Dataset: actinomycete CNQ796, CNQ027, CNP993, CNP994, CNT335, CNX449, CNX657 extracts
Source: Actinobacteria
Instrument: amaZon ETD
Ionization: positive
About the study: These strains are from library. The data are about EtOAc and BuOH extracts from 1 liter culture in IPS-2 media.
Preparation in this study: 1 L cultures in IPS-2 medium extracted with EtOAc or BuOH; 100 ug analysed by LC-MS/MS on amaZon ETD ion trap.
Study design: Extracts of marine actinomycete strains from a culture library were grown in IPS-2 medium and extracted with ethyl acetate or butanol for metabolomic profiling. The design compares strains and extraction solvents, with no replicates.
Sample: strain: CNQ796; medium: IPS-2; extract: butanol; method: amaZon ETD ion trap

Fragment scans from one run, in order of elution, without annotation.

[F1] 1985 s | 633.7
**very strong** 519.5
**strong** 520.5 615.6 616.6
**medium** 519.7 587.5 617.5 633.5
**weak** 391.2 423.3 430.9 437.2 497.3 521.6 545.5 554.3 573.3 601.4 611.7 617.8 622.3 631.5

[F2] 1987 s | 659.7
**very strong** 391.2 636.5
**strong** 635.9 639.3 640.2
**medium** 255.3 288.3 392.2 413.1 545.4 591.4 603.0 612.3 629.5 632.3 633.0 638.8 639.6 640.9 643.6 645.4 651.4

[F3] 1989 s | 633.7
**very strong** 519.5
**strong** 520.5 615.6 616.6
**medium** 562.9 587.5 616.8 617.6
**weak** 362.9 373.3 437.3 507.0 519.8 521.5 564.4 565.2 586.7 588.4 612.4 618.6 623.9 633.5

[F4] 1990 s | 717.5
**very strong** 659.3
**strong** 660.4
**medium** 574.6 575.6 655.6 658.5 659.7 661.4 672.5 673.5
**weak** 527.2 546.6 552.5 573.5 577.7 626.2 660.6 694.5 698.3 698.8 699.7 700.2

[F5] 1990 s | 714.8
**very strong** 573.6 659.3 671.6
**strong** 551.6 574.5 655.6 657.6 672.5
**medium** 552.6 559.5 560.6 571.5 572.6 573.8 575.6 591.5 656.6 658.5 669.6 694.7
**weak** 401.3 670.5

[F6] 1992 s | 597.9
**very strong** 351.4
**strong** 369.4 579.5
**medium** 305.4 323.4 333.3 337.4 352.3 370.4 580.5 581.4 590.7
**weak** 309.4 319.4 334.4 338.4 353.3 355.3 369.6 552.7 579.8 581.9

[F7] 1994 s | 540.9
**very strong** 451.3 518.7 522.6 523.2 524.2 529.3
**strong** 420.9 449.3 463.3 473.0 474.8 482.5 491.4 493.9 504.4 513.3 517.3 521.4 525.4 527.9 531.4 533.0

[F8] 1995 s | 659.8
**very strong** 391.2
**strong** 392.2 642.5 643.9
**medium** 284.3 413.3 431.1 524.8 545.5 559.5 590.6 591.7 615.3 626.8 629.1 635.8 637.1 639.5 641.3 645.5 648.9 657.5

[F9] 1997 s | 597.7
**very strong** 351.4
**strong** 369.4 579.6
**medium** 309.4 323.4 333.3 337.3 351.7 352.4 355.4 577.8 580.6 581.5
**weak** 305.4 319.3 334.3 338.4 341.4 370.4 561.5 587.9 589.0

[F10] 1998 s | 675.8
**very strong** 535.6 537.5
**strong** 408.3 514.3 533.5 534.5 536.5 539.1 631.5 640.2 657.7 658.7 659.4 661.6
**medium** 576.4 587.4 606.9 644.8 648.4 655.5 658.2 665.5

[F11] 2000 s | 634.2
**very strong** 519.5
**strong** 520.5 615.6 616.6
**medium** 430.9 499.0 521.5 525.2 581.3 587.5 588.4 617.6
**weak** 373.3 391.3 423.2 437.2 482.4 519.8 565.3 589.4 599.4 609.9

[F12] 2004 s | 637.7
**very strong** 581.3
**strong** 525.3 582.2
**medium** 526.3 581.6 583.2
**weak** 469.1 525.5 527.3 582.4

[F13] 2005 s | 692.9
**very strong** 551.6
**strong** 552.5
**medium** 537.6 551.8 553.5
**weak** 538.6 549.6 550.6 552.8 655.6

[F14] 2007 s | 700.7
**very strong** 559.5 657.5
**strong** 560.5 643.5 658.5 682.7
**medium** 360.4 537.6 538.6 545.5 546.5 561.6 577.5 633.2 641.5 642.4 655.5 659.3 679.5 683.8 684.2 687.0

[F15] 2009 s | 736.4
**very strong** 454.4 456.4
**strong** 401.2 457.4 466.3 472.4 474.5 478.4 480.4 659.4 689.5 693.6
**medium** 236.3 429.3 455.4 479.5 481.4 637.5 679.6 690.7 717.6 719.2

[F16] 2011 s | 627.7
**very strong** 365.3
**strong** 289.3 360.4 366.4 383.4 490.8 607.6 608.6 609.5 611.2
**medium** 347.3 351.4 352.4 387.3 425.1 559.2 583.0 591.4 592.2 593.2 610.5 617.8

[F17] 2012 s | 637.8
**very strong** 581.3
**strong** 525.2 582.2
**medium** 526.2 581.6
**weak** 469.1 525.5 527.3 582.5 583.3

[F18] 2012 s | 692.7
**very strong** 551.6
**strong** 552.5
**medium** 537.6 549.6 550.7 551.9 552.8 553.5
**weak** 538.6

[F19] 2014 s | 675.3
**very strong** 408.3 533.5 535.5 655.2 657.7
**strong** 336.4 349.0 419.3 534.5 544.4 605.5 606.7 615.6 631.4 641.9 647.4 647.9 650.8 655.7 656.5 658.3 664.6

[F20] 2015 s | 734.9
**very strong** 454.4 456.4
**strong** 401.2 457.5 466.2 472.4 474.5 478.5 480.4 659.3 689.6 693.5
**medium** 236.3 423.2 455.4 481.4 494.3 591.6 592.6 637.5 645.5 660.3

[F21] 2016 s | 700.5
**very strong** 559.5 657.6
**strong** 560.5
**medium** 360.3 361.3 537.6 538.5 545.5 546.5 559.8 561.5 577.7 631.1 639.3 641.5 643.5 644.5 658.5 659.4 680.6 682.7 683.6

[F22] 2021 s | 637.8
**very strong** 581.3
**strong** 525.3 582.2
**medium** 526.2 581.6 583.2
**weak** 525.6 527.3 582.5

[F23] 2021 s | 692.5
**very strong** 551.6
**strong** 552.5
**medium** 537.6 549.6 551.8
**weak** 538.6 550.6 552.8 553.5 655.6

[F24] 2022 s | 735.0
**very strong** 454.4 456.4 480.4
**strong** 455.4 466.2 474.4 478.4 689.6 693.5
**medium** 401.3 423.2 429.4 457.5 472.4 498.5 561.6 635.5 659.3 691.5 713.8 717.5 718.5

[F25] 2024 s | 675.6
**very strong** 533.5 535.6 631.5 650.7
**strong** 420.9 538.9 575.2 575.6 597.6 605.5 606.8 628.8 629.5 639.9 640.5 641.1 651.8 655.5 656.4 658.4
**medium** 534.5 639.4

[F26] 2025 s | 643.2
**very strong** 360.4 413.3 573.3 585.3 625.3
**strong** 351.3 437.2 444.9 507.3 515.1 529.1 531.5 543.4 545.5 574.2 575.4 586.3 601.2 608.8 623.4 624.5 628.7

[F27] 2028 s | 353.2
**very strong** 329.4 335.3
**medium** 217.1 227.1 301.4 317.3 319.4 330.4 331.3 333.3 334.3 336.4
**weak** 205.5 210.2 217.4 245.4 252.5 313.3 329.6 337.3 338.4 342.4

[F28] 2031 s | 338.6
**very strong** 303.4 321.4
**medium** 149.5 163.5 177.4 282.3 304.4 320.3 321.6 322.4
**weak** 135.5 193.4 205.3 212.4 219.4 233.3 240.4 247.4 254.3 268.3 302.4 303.7

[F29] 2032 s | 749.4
**very strong** 537.6
**strong** 538.5 625.6 703.5 747.6
**medium** 437.2 491.2 613.1 626.6 631.5 637.4 653.5 681.6 682.9 686.3 693.6 704.5 729.5 730.2 730.6 731.6 733.8

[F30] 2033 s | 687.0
**very strong** 349.1 545.5 587.4 643.5 669.3
**strong** 331.1 533.4 546.5 547.4 548.9 588.4 589.7 616.8 641.4 665.0 666.7 667.5 667.8 668.3 668.8 671.4 672.5

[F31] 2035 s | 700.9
**very strong** 559.5 657.5
**strong** 560.5 643.5 658.5 682.7
**medium** 360.4 361.4 537.5 538.6 545.5 559.8 561.5 563.2 577.6 631.2 641.6 644.5 659.4 664.9 681.7 683.7

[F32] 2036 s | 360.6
**very strong** 341.3
**medium** 301.3 341.6 342.3
**weak** 250.2 263.1 293.7 296.3 296.8 313.5 327.1 342.6 343.3 353.1

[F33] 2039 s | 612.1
**very strong** 351.4
**strong** 369.4 593.6
**medium** 305.4 333.4 334.4 352.3 365.4 370.3 383.4 594.5
**weak** 306.4 309.4 337.4 339.5 347.3 351.6 353.4 366.3 575.6 593.9 595.6

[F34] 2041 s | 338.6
**very strong** 303.4 321.4
**medium** 254.3 268.3 304.4 320.4 322.4
**weak** 135.5 149.4 163.4 177.4 191.4 195.5 205.4 226.4 233.3 240.3 247.4 282.4 302.4 319.3 321.6

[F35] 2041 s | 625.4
**very strong** 365.4
**strong** 351.4 383.3 607.6
**medium** 319.4 323.4 333.3 347.4 348.4 366.4 369.4 384.4 420.9 556.9 605.6 606.5 608.6
**weak** 352.3 367.3 488.9 601.4 607.8

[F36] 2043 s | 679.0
**very strong** 537.6
**strong** 538.5
**medium** 523.6 524.6 537.9 539.6
**weak** 506.6 538.8

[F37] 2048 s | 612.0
**very strong** 351.4
**strong** 369.4 593.6
**medium** 305.4 309.4 333.4 334.4 337.4 352.3 365.4 370.4 383.4 594.6
**weak** 319.3 347.4 352.6 353.3 366.4 575.6 595.6

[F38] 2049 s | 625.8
**very strong** 365.4
**strong** 351.4 366.4 383.4 607.6
**medium** 319.4 323.4 333.4 347.4 348.4 352.3 365.7 369.4 384.4 488.9 608.6
**weak** 370.4 527.5 556.9 605.6 607.8 612.8

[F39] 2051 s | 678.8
**very strong** 537.6
**strong** 538.5
**medium** 523.5 537.9 539.5
**weak** 524.5 525.5

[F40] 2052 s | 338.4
**very strong** 303.4 321.4
**medium** 135.5 149.4 163.4 226.4 233.4 247.4 282.4 301.4 302.4 304.4 319.4 320.4 322.3
**weak** 205.4 219.4 240.4 254.4 265.3 268.4 321.7

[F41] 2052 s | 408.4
**very strong** 221.3 250.3 266.3 362.3
**strong** 249.3 363.3
**medium** 206.3 220.3 222.3 248.3 251.3 267.3 294.2 334.5 391.3
**weak** 192.3 250.6 278.3 295.1 309.2 360.4 389.2

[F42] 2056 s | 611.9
**very strong** 351.4
**strong** 369.4 593.6
**medium** 305.4 333.4 352.4 365.4 370.4 383.4 594.5
**weak** 309.4 334.5 337.4 347.4 352.6 353.3 366.4 575.6 595.6

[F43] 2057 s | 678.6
**very strong** 537.6
**strong** 538.5
**medium** 523.5 537.8 539.5
**weak** 524.6 538.8 676.6

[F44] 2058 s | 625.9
**very strong** 365.4
**strong** 351.4 383.4 607.6
**medium** 333.4 347.4 348.4 352.4 366.4 369.4 384.4 608.6
**weak** 305.4 319.4 323.4 340.4 367.4 488.8 589.6 590.6 605.6 609.7

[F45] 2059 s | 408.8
**very strong** 250.3 266.3 362.3
**strong** 221.3 249.3
**medium** 220.3 222.3 248.3 251.3 267.2 294.2 334.4 363.3
**weak** 206.3 221.7 223.3 295.2 361.2 364.4 387.3 391.3 392.2

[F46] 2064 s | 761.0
**very strong** 480.4
**strong** 481.4
**medium** 482.4 498.4 499.4 551.6
**weak** 551.8 671.6 750.0

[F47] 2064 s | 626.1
**very strong** 365.4
**strong** 351.4 366.4 383.3 607.6
**medium** 333.4 347.4 348.4 352.3 369.4 384.4 608.6
**weak** 306.4 319.4 323.4 353.5 367.3 370.4 488.9 589.5 607.9 609.6

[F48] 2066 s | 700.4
**very strong** 559.5
**strong** 360.4 537.6 560.5 657.6 658.6 682.7
**medium** 361.4 523.4 538.6 545.5 546.5 562.8 631.7 641.5 642.5 643.5 659.4 680.8 683.7 688.9 690.1

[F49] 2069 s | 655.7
**very strong** 413.3
**strong** 637.4
**medium** 399.3 414.3 427.3 539.0 543.2 557.3 558.5 559.5 587.1 587.6 597.2 621.5 622.5 631.4 631.9 635.6 636.5 638.6 638.8 639.6

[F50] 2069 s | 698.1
**very strong** 360.4 559.5
**strong** 657.5
**medium** 311.4 361.5 427.2 437.2 524.5 537.6 545.4 557.4 637.4 641.6 643.6 650.9 654.8 674.0 675.3 678.7 679.5 682.3 682.9

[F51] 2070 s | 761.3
**very strong** 480.4
**strong** 481.4 498.4 551.6
**medium** 480.7 482.5 499.4
**weak** 236.3 673.7 717.5

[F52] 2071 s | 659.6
**very strong** 391.1 545.5 559.5 600.1 646.1 648.5
**strong** 381.4 383.3 560.6 591.2 591.6 592.3 623.4 635.8 639.7 640.1 640.7 641.6 642.2 647.3 649.4 657.4

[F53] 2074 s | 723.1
**very strong** 385.3 627.5 721.6
**strong** 413.3 655.6 679.4
**medium** 360.5 386.2 387.3 401.3 415.3 466.3 625.5 656.6 661.3 680.6 699.5 700.0 700.8 703.7 705.6 706.7

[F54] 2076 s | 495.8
**very strong** 479.6
**strong** 422.5 480.6
**medium** 360.4 366.4 381.4 385.2 408.5 410.9 423.5 427.2 429.2 455.2 466.3 477.5 478.6 479.8
**weak** 411.4 437.1 439.5 465.3 476.5

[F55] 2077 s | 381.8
**very strong** 315.3
**strong** 336.4 363.4
**medium** 282.3 301.4 317.3 320.4 327.2 334.6 335.3 337.3 338.5 341.3 346.2 347.1 357.5 362.3 364.4 365.2 365.4 366.3 367.4

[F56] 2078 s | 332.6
**very strong** 313.3
**strong** 314.3
**medium** 217.0 235.3 265.9 273.2 291.0 315.4 316.3 317.4
**weak** 135.5 167.3 175.4 192.9 233.3 238.3 239.2 275.1 289.9 299.0 305.5 313.7

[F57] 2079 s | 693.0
**very strong** 551.6
**strong** 552.5
**medium** 537.6 538.6 551.8 552.8 553.5
**weak** 549.7 550.7

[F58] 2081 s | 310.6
**very strong** 275.4 293.3
**medium** 149.5 163.4 205.4 276.4 293.7 294.3
**weak** 125.5 128.5 139.5 177.4 207.3 212.4 219.4 221.3 223.3 226.4 240.4 254.4

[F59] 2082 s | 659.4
**very strong** 391.2 559.5 589.1 639.6
**strong** 413.3 471.2 475.0 521.2 530.4 532.1 545.5 591.6 599.4 613.5 615.5 630.9 637.9 640.0 641.6 642.5 643.6 657.3

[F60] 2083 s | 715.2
**very strong** 573.5 671.5
**strong** 574.5 657.5 672.5
**medium** 376.4 551.6 552.6 559.6 560.5 575.5 591.6 655.6 656.6 658.6 659.4 671.8 673.5
**weak** 537.6 670.5 696.5 713.6

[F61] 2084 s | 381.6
**very strong** 315.3 336.4
**strong** 345.3 347.2 357.4 363.4 365.4
**medium** 227.0 251.2 281.3 320.3 324.3 325.2 337.3 340.3 347.7 352.5 359.0 362.4 365.7 366.2 367.3

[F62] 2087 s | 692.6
**very strong** 551.6
**strong** 552.5
**medium** 537.6 549.7 551.9 553.6
**weak** 538.6 550.7 552.8

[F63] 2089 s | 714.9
**very strong** 573.5 671.5
**strong** 574.5 657.5 672.5
**medium** 376.4 551.6 552.6 559.5 560.5 575.5 591.5 655.6 656.6 658.5 659.4 669.6 670.5 673.5 694.7
**weak** 377.4 682.6
